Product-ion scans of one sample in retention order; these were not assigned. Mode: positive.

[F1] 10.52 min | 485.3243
485.324 = 100
483.373 = 15
483.337 = 14
259.095 = 11
345.173 = 7
229.089 = 7
398.983 = 5
157.161 = 5
201.057 = 5
329.169 = 5
406.321 = 4
112.077 = 4
291.087 = 4
201.167 = 4
83.084 = 4
237.008 = 4
191.107 = 4
467.304 = 4

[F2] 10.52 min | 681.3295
635.290 = 100
636.290 = 60
575.277 = 41
576.274 = 25
459.217 = 19
637.296 = 18
429.169 = 15
516.206 = 14
229.084 = 13
213.052 = 12
475.213 = 12
519.234 = 11
295.243 = 11
579.310 = 11
221.032 = 11
502.222 = 11
349.137 = 10
560.234 = 10

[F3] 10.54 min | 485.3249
485.325 = 100
345.170 = 7
259.096 = 7
483.364 = 5
483.258 = 4
483.311 = 4
189.016 = 4
329.172 = 4
189.052 = 3
223.094 = 3
295.157 = 3
483.183 = 3
158.890 = 3
231.223 = 3
482.250 = 3
183.062 = 2
215.183 = 2
107.082 = 2

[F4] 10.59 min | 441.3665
439.250 = 100
439.366 = 21
111.117 = 9
439.202 = 8
425.349 = 8
163.152 = 7
133.099 = 7
147.120 = 7
159.116 = 6
189.160 = 6
205.191 = 6
203.177 = 6
227.177 = 6
235.127 = 6
346.783 = 5
427.362 = 5
360.090 = 5
379.218 = 5

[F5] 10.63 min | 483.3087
483.309 = 100
481.272 = 15
343.154 = 12
195.132 = 9
259.097 = 8
481.238 = 8
111.046 = 4
277.147 = 4
329.175 = 4
80.947 = 4
137.055 = 4
183.059 = 4
251.063 = 4
279.154 = 4
112.121 = 4
169.101 = 4
286.977 = 4
277.813 = 4

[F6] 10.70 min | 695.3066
695.311 = 100
608.302 = 68
441.377 = 56
507.240 = 23
259.094 = 20
607.280 = 19
691.539 = 19
609.305 = 18
508.243 = 18
652.289 = 17
252.079 = 17
269.085 = 17
692.356 = 16
573.500 = 15
594.275 = 14
410.116 = 12
515.205 = 12
551.246 = 12

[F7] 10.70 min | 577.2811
577.280 = 100
349.140 = 27
421.242 = 17
549.289 = 14
561.279 = 11
404.194 = 10
405.205 = 10
550.292 = 10
447.223 = 9
433.199 = 9
461.226 = 8
461.195 = 7
251.069 = 7
419.228 = 6
350.143 = 6
434.212 = 5
403.191 = 5
574.501 = 5

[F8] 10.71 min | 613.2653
613.266 = 100
553.244 = 35
526.259 = 30
425.193 = 14
353.303 = 13
569.288 = 12
554.252 = 11
453.180 = 10
527.258 = 10
353.172 = 9
229.085 = 9
452.217 = 8
303.081 = 8
369.210 = 8
398.211 = 8
164.154 = 7
354.309 = 7
382.175 = 7

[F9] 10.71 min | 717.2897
717.287 = 100
629.275 = 17
601.254 = 15
143.088 = 13
305.261 = 13
612.234 = 12
715.390 = 12
630.277 = 12
255.125 = 11
281.089 = 11
658.467 = 11
267.113 = 10
465.989 = 10
153.134 = 9
556.490 = 9
587.503 = 9
345.162 = 9
631.285 = 9

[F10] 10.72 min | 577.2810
577.280 = 100
349.139 = 18
549.281 = 13
561.281 = 12
421.241 = 9
475.214 = 7
550.278 = 7
433.211 = 6
461.197 = 5
521.246 = 5
420.225 = 4
244.175 = 4
422.238 = 4
523.302 = 4
406.207 = 4
346.244 = 4
147.043 = 4
350.142 = 4

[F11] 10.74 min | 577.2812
577.280 = 100
349.141 = 49
561.285 = 44
421.239 = 36
350.146 = 22
433.205 = 18
346.242 = 16
460.210 = 16
575.508 = 15
433.247 = 15
549.272 = 14
575.470 = 14
406.216 = 14
550.282 = 12
394.206 = 11
479.281 = 11
477.240 = 11
575.351 = 11

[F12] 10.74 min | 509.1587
281.081 = 100
467.346 = 65
251.068 = 53
267.100 = 20
506.372 = 19
299.091 = 18
507.179 = 17
465.339 = 17
507.443 = 17
282.080 = 17
95.083 = 16
300.188 = 14
468.361 = 14
305.082 = 13
494.736 = 13
188.890 = 12
486.100 = 12
285.120 = 12

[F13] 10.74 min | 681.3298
575.268 = 100
635.282 = 74
636.294 = 38
576.275 = 19
603.253 = 16
431.219 = 12
488.455 = 11
197.105 = 10
637.294 = 10
163.066 = 8
473.237 = 8
515.212 = 8
135.119 = 8
533.153 = 8
529.228 = 7
577.256 = 7
445.199 = 7
225.138 = 7

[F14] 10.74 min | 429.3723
429.368 = 100
145.103 = 27
245.189 = 25
123.117 = 24
227.187 = 22
159.119 = 21
109.100 = 20
117.069 = 20
255.210 = 17
409.386 = 14
107.087 = 12
215.176 = 12
121.102 = 12
166.124 = 12
147.118 = 12
156.907 = 12
427.259 = 12
150.094 = 11

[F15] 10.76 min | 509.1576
281.079 = 100
251.067 = 98
507.405 = 34
269.079 = 32
265.080 = 30
468.348 = 24
313.126 = 22
229.085 = 21
467.351 = 21
158.961 = 19
465.339 = 19
205.156 = 17
211.070 = 17
299.078 = 16
109.096 = 16
350.338 = 16
507.349 = 16
182.086 = 16

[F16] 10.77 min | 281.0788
281.078 = 100
279.126 = 19
123.082 = 16
274.118 = 16
82.944 = 16
251.119 = 14
121.086 = 14
189.094 = 13
109.100 = 13
220.918 = 12
265.242 = 12
249.134 = 11
171.976 = 11
107.082 = 10
110.094 = 10
230.870 = 10
112.995 = 9
231.125 = 9

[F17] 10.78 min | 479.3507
479.353 = 100
251.069 = 28
252.074 = 11
343.156 = 7
477.327 = 6
149.024 = 6
269.075 = 6
155.145 = 5
195.134 = 4
477.276 = 4
329.167 = 3
217.197 = 3
279.156 = 3
441.402 = 3
277.138 = 3
168.059 = 3
225.040 = 3
93.069 = 3

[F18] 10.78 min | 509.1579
281.077 = 100
251.070 = 40
299.091 = 30
507.393 = 21
465.374 = 20
507.345 = 18
486.111 = 14
269.087 = 13
315.187 = 13
110.105 = 12
282.088 = 12
389.330 = 11
123.119 = 11
390.258 = 11
467.791 = 11
377.852 = 10
423.054 = 10
253.141 = 9

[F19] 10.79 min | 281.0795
281.078 = 100
97.104 = 16
221.086 = 14
265.250 = 13
116.073 = 11
149.093 = 10
111.122 = 10
95.084 = 9
111.103 = 9
178.965 = 9
247.244 = 9
75.964 = 9
128.106 = 8
193.086 = 8
264.179 = 8
141.984 = 5

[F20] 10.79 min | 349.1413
349.143 = 100
262.982 = 7
347.217 = 5
246.093 = 5
330.133 = 5
158.993 = 5
90.976 = 4
287.173 = 4
347.247 = 4
149.044 = 4
291.158 = 4
347.187 = 4
284.070 = 4
279.118 = 3
105.993 = 3
202.159 = 3
291.118 = 3
331.336 = 3

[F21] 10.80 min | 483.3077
483.310 = 100
480.348 = 58
481.364 = 28
81.071 = 22
168.065 = 13
481.260 = 13
228.234 = 12
123.039 = 12
283.264 = 11
189.054 = 10
440.326 = 10
442.364 = 9
439.331 = 9
285.275 = 8
150.033 = 8
141.073 = 8
256.257 = 8
189.015 = 7

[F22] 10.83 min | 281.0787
281.077 = 100
107.082 = 23
118.076 = 21
126.972 = 17
202.016 = 14
215.922 = 14
177.166 = 14
274.139 = 14
227.866 = 13
184.883 = 11
229.865 = 10
221.151 = 10
248.126 = 10
129.064 = 9
247.239 = 8
97.099 = 5

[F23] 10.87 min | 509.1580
281.078 = 100
251.061 = 29
299.089 = 22
280.125 = 14
507.269 = 13
265.085 = 13
197.083 = 12
507.375 = 12
282.084 = 11
311.148 = 10
269.139 = 10
208.110 = 9
506.401 = 9
182.087 = 8
340.193 = 8
506.348 = 8
449.331 = 7
153.062 = 7

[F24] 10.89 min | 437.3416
437.342 = 100
133.098 = 11
121.100 = 10
131.088 = 10
123.041 = 9
135.119 = 9
123.117 = 9
435.240 = 8
420.345 = 8
368.187 = 8
145.099 = 8
173.131 = 7
243.065 = 7
283.064 = 7
181.080 = 7
271.101 = 6
379.311 = 6
294.157 = 6

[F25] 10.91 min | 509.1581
281.080 = 100
251.070 = 56
282.084 = 22
299.092 = 20
473.398 = 15
167.108 = 14
507.337 = 13
229.040 = 10
259.052 = 10
239.081 = 9
263.132 = 9
507.286 = 9
507.398 = 9
225.005 = 8
288.118 = 8
112.969 = 8
229.147 = 8
164.942 = 7

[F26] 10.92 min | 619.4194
619.416 = 100
617.431 = 24
616.446 = 12
616.493 = 12
311.292 = 12
307.147 = 10
403.311 = 9
453.243 = 9
132.989 = 9
405.337 = 8
617.331 = 8
171.124 = 8
95.087 = 8
391.276 = 8
419.244 = 7
165.058 = 7
188.104 = 7
558.028 = 7

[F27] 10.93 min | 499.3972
499.399 = 100
259.101 = 11
497.274 = 10
497.235 = 8
497.370 = 7
243.106 = 5
237.107 = 5
451.366 = 4
117.959 = 4
461.348 = 4
191.011 = 4
497.198 = 4
188.042 = 4
496.255 = 4
440.357 = 3
153.087 = 3
172.989 = 3
309.130 = 3

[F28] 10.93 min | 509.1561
281.078 = 100
251.066 = 33
282.079 = 19
507.330 = 16
507.396 = 15
507.354 = 15
299.086 = 14
323.038 = 12
265.080 = 10
169.029 = 10
267.100 = 10
160.898 = 9
321.124 = 9
321.174 = 9
285.036 = 9
506.351 = 8
435.172 = 8
81.068 = 8

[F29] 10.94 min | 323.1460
323.144 = 100
281.081 = 70
285.277 = 18
299.094 = 16
239.069 = 15
219.107 = 12
282.076 = 10
255.062 = 10
321.142 = 9
297.105 = 8
294.072 = 8
321.091 = 7
285.120 = 7
241.047 = 7
228.039 = 6
271.100 = 6
315.225 = 6
183.082 = 6

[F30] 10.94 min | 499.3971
499.397 = 100
497.353 = 11
229.090 = 9
181.084 = 8
123.043 = 8
497.290 = 8
119.088 = 7
497.233 = 7
193.131 = 7
407.249 = 7
463.312 = 7
163.070 = 6
461.439 = 6
353.152 = 6
158.961 = 6
146.122 = 5
237.115 = 5
149.098 = 5

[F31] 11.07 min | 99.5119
97.010 = 100
99.510 = 53
79.000 = 14
88.005 = 13
90.504 = 11

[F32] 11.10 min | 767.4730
767.471 = 100
489.247 = 19
519.295 = 11
507.368 = 4
520.301 = 3
490.241 = 3
335.255 = 3
467.258 = 3
764.404 = 2
162.115 = 2
508.359 = 2
199.987 = 2
116.082 = 2
195.135 = 2
282.243 = 2
348.206 = 2
291.164 = 2
375.368 = 2

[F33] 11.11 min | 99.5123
88.004 = 100
97.010 = 79
97.998 = 17
90.027 = 16
83.997 = 14
76.932 = 13

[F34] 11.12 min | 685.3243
685.327 = 100
641.337 = 95
639.279 = 91
525.284 = 87
523.261 = 61
640.278 = 60
642.336 = 53
524.273 = 48
509.254 = 41
510.263 = 40
553.277 = 38
552.279 = 37
551.262 = 35
612.294 = 33
479.244 = 32
409.202 = 32
611.284 = 31
436.223 = 28

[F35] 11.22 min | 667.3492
667.356 = 100
608.325 = 11
579.313 = 10
607.328 = 9
665.489 = 9
665.305 = 9
435.219 = 9
621.313 = 8
665.465 = 8
664.467 = 8
448.221 = 7
462.249 = 7
345.238 = 6
507.279 = 6
433.230 = 6
434.040 = 6
272.050 = 6
447.212 = 6

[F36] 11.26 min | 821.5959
821.597 = 100
485.341 = 8
483.346 = 5
123.043 = 3
483.307 = 3
817.657 = 2
819.426 = 2
817.566 = 2
495.331 = 2
499.402 = 2
818.537 = 2
181.085 = 2
93.064 = 2
127.039 = 2
819.509 = 2
342.344 = 2
165.050 = 1
361.296 = 1

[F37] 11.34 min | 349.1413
349.143 = 100
111.110 = 8
207.119 = 7
123.080 = 7
230.062 = 6
215.113 = 6
311.132 = 6
164.078 = 5
245.113 = 5
263.118 = 5
158.981 = 5
224.103 = 5
295.146 = 5
121.062 = 5
174.014 = 4
289.168 = 4
136.097 = 4
180.150 = 4

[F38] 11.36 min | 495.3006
495.302 = 100
493.373 = 19
267.100 = 5
223.091 = 5
123.080 = 4
265.088 = 4
493.261 = 4
375.253 = 3
451.308 = 3
266.101 = 3
150.094 = 3
190.132 = 3
293.173 = 3
313.275 = 3
453.351 = 3
163.079 = 2
137.107 = 2
259.066 = 2

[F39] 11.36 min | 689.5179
689.517 = 100
687.487 = 3
550.519 = 3
419.319 = 2
229.086 = 1
349.149 = 1
645.284 = 1
686.436 = 1
646.309 = 1
304.268 = 1
481.141 = 1
365.272 = 1
626.199 = 1
349.193 = 1
350.272 = 1
686.669 = 1
116.072 = 1
629.342 = 1

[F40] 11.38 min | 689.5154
689.521 = 100
550.512 = 15
626.207 = 15
687.478 = 8
625.210 = 7
498.160 = 7
687.518 = 7
687.249 = 5
349.140 = 5
451.077 = 5
95.087 = 4
686.427 = 4
499.191 = 4
122.030 = 4
264.287 = 4
461.250 = 4
628.510 = 4
285.060 = 3

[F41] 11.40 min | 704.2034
704.203 = 100
575.496 = 3
576.512 = 1
574.504 = 1
702.467 = 1
223.091 = 1
155.000 = 1
273.062 = 1
643.320 = 1
267.116 = 1
647.450 = 1
419.369 = 1
702.531 = 1
603.158 = 1
104.111 = 1
117.070 = 1
578.483 = 1
281.087 = 1

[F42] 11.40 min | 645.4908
645.491 = 100
643.291 = 30
519.405 = 5
335.183 = 4
391.206 = 3
520.416 = 2
392.214 = 2
343.187 = 2
643.420 = 2
313.272 = 1
349.133 = 1
185.130 = 1
257.172 = 1
135.116 = 1
642.422 = 1
643.517 = 1
277.183 = 1
343.147 = 1

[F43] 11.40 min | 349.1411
349.141 = 100
347.268 = 8
243.084 = 5
200.051 = 5
121.102 = 5
120.966 = 5
347.220 = 5
261.154 = 4
99.080 = 4
137.053 = 4
291.159 = 4
291.113 = 4
219.198 = 4
328.028 = 4
307.156 = 3
291.091 = 3
121.062 = 3
272.085 = 3

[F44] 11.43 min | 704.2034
704.203 = 100
575.501 = 1
574.487 = 1

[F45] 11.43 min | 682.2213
622.202 = 100
494.152 = 70
624.198 = 56
623.204 = 45
682.221 = 42
496.152 = 29
506.115 = 20
625.202 = 19
495.153 = 18
521.140 = 13
492.102 = 12
493.105 = 11
522.141 = 10
508.115 = 9
507.118 = 9
520.130 = 9
497.153 = 8
479.129 = 7

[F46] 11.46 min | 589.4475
589.445 = 100
406.260 = 67
587.454 = 31
269.138 = 27
345.151 = 27
335.247 = 24
349.141 = 24
468.023 = 23
462.293 = 22
467.368 = 21
285.134 = 20
329.150 = 20
161.128 = 20
184.892 = 19
166.980 = 19
479.328 = 19
122.031 = 18
533.443 = 18

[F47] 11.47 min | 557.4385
557.439 = 100
555.408 = 2
327.151 = 2
524.763 = 2
123.117 = 2
137.065 = 1
226.042 = 1
555.245 = 1
554.233 = 1
253.108 = 1
193.079 = 1
535.490 = 1
239.095 = 1
245.153 = 1
157.098 = 1
255.167 = 1
333.240 = 1
109.097 = 1

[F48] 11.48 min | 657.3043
657.306 = 100
539.246 = 2
387.081 = 2
512.247 = 2
655.300 = 2
209.078 = 2
207.132 = 1
145.059 = 1
287.203 = 1
353.109 = 1
494.157 = 1
429.377 = 1
542.253 = 1
83.083 = 1
168.950 = 1
525.839 = 1
221.086 = 1
335.121 = 1

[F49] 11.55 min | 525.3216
525.320 = 100
265.084 = 4
267.091 = 4
485.358 = 4
523.318 = 3
281.079 = 3
523.290 = 3
523.226 = 3
523.601 = 3
465.439 = 2
113.130 = 2
431.321 = 2
267.114 = 2
232.156 = 2
251.074 = 2
506.386 = 2
409.186 = 2
155.013 = 2

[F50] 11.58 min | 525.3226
525.322 = 100
522.605 = 4
523.248 = 3
281.081 = 3
481.369 = 2
482.344 = 2
204.185 = 2
265.083 = 2
123.043 = 2
237.067 = 2
123.119 = 1
336.315 = 1
461.368 = 1
345.884 = 1
376.074 = 1
227.038 = 1
158.963 = 1
165.051 = 1

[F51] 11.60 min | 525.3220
525.324 = 100
265.083 = 12
281.080 = 8
481.364 = 8
483.369 = 8
123.042 = 6
522.613 = 5
523.307 = 4
523.286 = 4
113.062 = 3
309.182 = 3
482.379 = 3
516.141 = 3
267.090 = 3
193.077 = 3
409.083 = 3
249.112 = 3
522.425 = 3

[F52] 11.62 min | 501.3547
501.358 = 100
499.254 = 14
181.081 = 9
375.285 = 7
99.042 = 7
370.195 = 6
484.359 = 6
165.055 = 5
161.130 = 5
123.040 = 4
385.197 = 4
132.143 = 4
211.057 = 4
159.113 = 4
435.762 = 4
162.031 = 4
209.078 = 4
373.327 = 4

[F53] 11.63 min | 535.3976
535.397 = 100
282.277 = 27
281.079 = 22
223.132 = 17
121.067 = 12
532.420 = 12
533.433 = 9
105.072 = 8
279.158 = 8
197.077 = 7
533.375 = 7
397.296 = 6
281.284 = 6
533.299 = 6
279.190 = 6
516.497 = 6
260.248 = 5
193.121 = 5

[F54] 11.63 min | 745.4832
745.481 = 100
568.526 = 20
148.999 = 10
550.524 = 10
569.532 = 10
493.280 = 8
206.068 = 5
494.283 = 5
743.452 = 5
597.484 = 5
551.522 = 4
306.316 = 4
324.326 = 4
619.477 = 4
308.293 = 4
355.206 = 3
621.486 = 2
743.539 = 2

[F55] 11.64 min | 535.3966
535.397 = 100
281.078 = 11
223.134 = 5
121.064 = 4
311.310 = 4
533.258 = 4
532.393 = 4
299.089 = 3
279.156 = 3
121.100 = 3
193.050 = 3
257.176 = 3
379.213 = 3
532.448 = 2
500.443 = 2
163.108 = 2
497.377 = 2
313.285 = 2

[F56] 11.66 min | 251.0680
251.066 = 100
193.118 = 20
83.086 = 17
123.043 = 17
245.025 = 13
90.989 = 12
131.954 = 12
195.068 = 12
215.057 = 10
193.162 = 9
189.007 = 8

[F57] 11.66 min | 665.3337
665.333 = 100
559.268 = 48
619.289 = 39
503.245 = 26
620.291 = 24
345.240 = 19
560.273 = 17
621.302 = 15
549.291 = 14
476.214 = 13
504.243 = 11
587.251 = 10
663.505 = 10
95.084 = 10
577.283 = 9
406.213 = 9
445.242 = 9
473.233 = 9

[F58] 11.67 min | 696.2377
622.200 = 100
696.234 = 52
494.152 = 51
573.489 = 44
624.198 = 43
363.216 = 42
623.204 = 29
496.149 = 22
495.156 = 21
520.135 = 20
419.237 = 19
506.115 = 18
521.143 = 18
574.487 = 18
492.095 = 12
625.206 = 12
522.141 = 11
523.138 = 11

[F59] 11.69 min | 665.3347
665.335 = 100
559.271 = 72
619.294 = 46
560.272 = 29
503.247 = 17
587.269 = 16
549.289 = 13
459.214 = 10
663.460 = 10
473.238 = 10
460.220 = 9
485.244 = 9
662.482 = 9
588.267 = 8
476.214 = 8
345.238 = 6
461.197 = 6
243.170 = 6

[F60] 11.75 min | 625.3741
625.374 = 100
497.421 = 21
623.320 = 15
622.042 = 6
623.364 = 6
622.317 = 5
327.284 = 5
622.442 = 4
119.086 = 4
550.293 = 4
111.077 = 4
335.245 = 4
392.192 = 3
549.282 = 3
622.495 = 3
463.214 = 3
83.083 = 3
167.071 = 3

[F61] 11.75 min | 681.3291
681.330 = 100
552.498 = 93
553.505 = 84
593.279 = 77
503.241 = 71
594.278 = 32
549.291 = 25
262.251 = 19
550.294 = 17
565.274 = 16
636.283 = 15
575.262 = 14
679.530 = 14
421.238 = 14
521.285 = 13
595.280 = 13
492.233 = 12
280.258 = 11

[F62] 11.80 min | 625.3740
625.374 = 100
497.421 = 7
622.023 = 6
622.319 = 4
110.035 = 4
623.349 = 4
237.114 = 3
309.131 = 3
313.276 = 3
496.484 = 3
209.073 = 3
509.783 = 3
290.191 = 3
201.049 = 3
167.144 = 2
119.085 = 2
243.118 = 2
449.255 = 2

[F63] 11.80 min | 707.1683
707.169 = 100
299.080 = 5
703.544 = 5
705.377 = 4
431.079 = 4
137.090 = 4
704.545 = 4
311.155 = 3
291.189 = 3
109.844 = 3
115.087 = 3
705.418 = 3
409.151 = 3
167.053 = 3
149.042 = 3
404.762 = 3
577.517 = 3
608.255 = 3

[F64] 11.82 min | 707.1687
707.173 = 100
372.105 = 12
241.074 = 9
703.493 = 9
578.519 = 9
704.546 = 9
300.055 = 9
267.004 = 8
268.999 = 8
215.188 = 8
297.116 = 8
223.074 = 7
705.536 = 7
108.054 = 7
299.062 = 7
705.441 = 7
179.073 = 6
259.102 = 6

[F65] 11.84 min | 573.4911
573.492 = 100
345.240 = 59
349.139 = 29
243.176 = 25
95.087 = 22
571.315 = 14
125.057 = 14
123.043 = 13
522.623 = 9
571.273 = 8
342.157 = 8
247.144 = 8
570.208 = 8
226.950 = 8
267.121 = 8
327.159 = 7
145.098 = 7
278.058 = 7

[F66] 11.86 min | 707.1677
707.167 = 100
164.091 = 22
705.477 = 18
705.548 = 18
95.085 = 14
138.061 = 13
374.097 = 13
262.260 = 11
479.246 = 10
673.314 = 10
358.056 = 9
393.060 = 9
285.097 = 9
360.021 = 9
465.240 = 9
430.115 = 9
151.150 = 9
313.070 = 8

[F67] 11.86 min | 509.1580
281.084 = 100
282.082 = 31
299.088 = 19
507.218 = 18
251.074 = 16
507.259 = 14
269.212 = 14
507.185 = 12
507.375 = 11
253.084 = 11
477.408 = 11
446.382 = 10
265.098 = 10
234.217 = 10
255.155 = 10
327.828 = 9
148.122 = 8
287.122 = 8

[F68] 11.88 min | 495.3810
495.384 = 100
265.092 = 52
493.228 = 32
267.096 = 18
209.077 = 16
253.105 = 15
151.116 = 14
164.080 = 14
123.041 = 12
379.172 = 12
179.140 = 12
395.292 = 12
475.403 = 12
321.228 = 11
139.073 = 11
251.076 = 11
97.101 = 10
181.080 = 10

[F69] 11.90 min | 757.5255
757.534 = 100
147.117 = 44
479.301 = 41
755.545 = 36
121.106 = 34
755.366 = 32
95.085 = 30
109.100 = 30
189.167 = 27
181.081 = 26
498.384 = 26
171.074 = 25
135.118 = 24
369.253 = 24
721.500 = 24
134.104 = 24
232.159 = 23
580.532 = 23

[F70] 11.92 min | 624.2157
624.218 = 100
494.151 = 58
621.307 = 46
495.155 = 27
467.132 = 22
496.152 = 21
622.313 = 18
622.028 = 15
596.220 = 15
466.119 = 14
483.137 = 14
561.287 = 14
597.223 = 13
480.138 = 13
498.165 = 10
468.126 = 9
482.143 = 8
481.110 = 8

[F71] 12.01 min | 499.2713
337.166 = 100
337.278 = 65
497.378 = 53
339.164 = 43
189.005 = 40
245.220 = 31
499.272 = 29
334.164 = 26
183.036 = 26
204.027 = 21
259.102 = 21
253.144 = 20
340.198 = 20
167.070 = 19
237.112 = 19
265.135 = 19
496.390 = 19
251.120 = 19

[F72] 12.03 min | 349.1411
349.141 = 100
136.122 = 5
347.173 = 5
97.028 = 4
251.090 = 4
180.138 = 4
179.071 = 4
303.833 = 4
293.171 = 3
97.100 = 3
166.999 = 3
111.118 = 3
177.088 = 3
287.192 = 3
219.105 = 3
283.078 = 3
291.159 = 3
347.261 = 3

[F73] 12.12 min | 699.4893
573.487 = 100
574.490 = 58
575.500 = 48
576.512 = 21
697.493 = 19
313.275 = 16
83.087 = 15
552.509 = 10
125.098 = 9
295.152 = 9
335.260 = 9
363.215 = 9
560.456 = 9
400.723 = 8
572.494 = 8
575.441 = 7
663.395 = 7
697.361 = 7

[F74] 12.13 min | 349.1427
349.143 = 100
291.158 = 12
227.077 = 8
105.063 = 7
111.085 = 7
97.101 = 6
315.023 = 6
346.172 = 6
208.108 = 5
347.186 = 5
167.066 = 5
123.043 = 5
262.033 = 5
83.083 = 5
261.165 = 5
263.125 = 5
293.148 = 5
237.117 = 4

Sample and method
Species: Citrus sinensis
MS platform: maXis 4G
Preparation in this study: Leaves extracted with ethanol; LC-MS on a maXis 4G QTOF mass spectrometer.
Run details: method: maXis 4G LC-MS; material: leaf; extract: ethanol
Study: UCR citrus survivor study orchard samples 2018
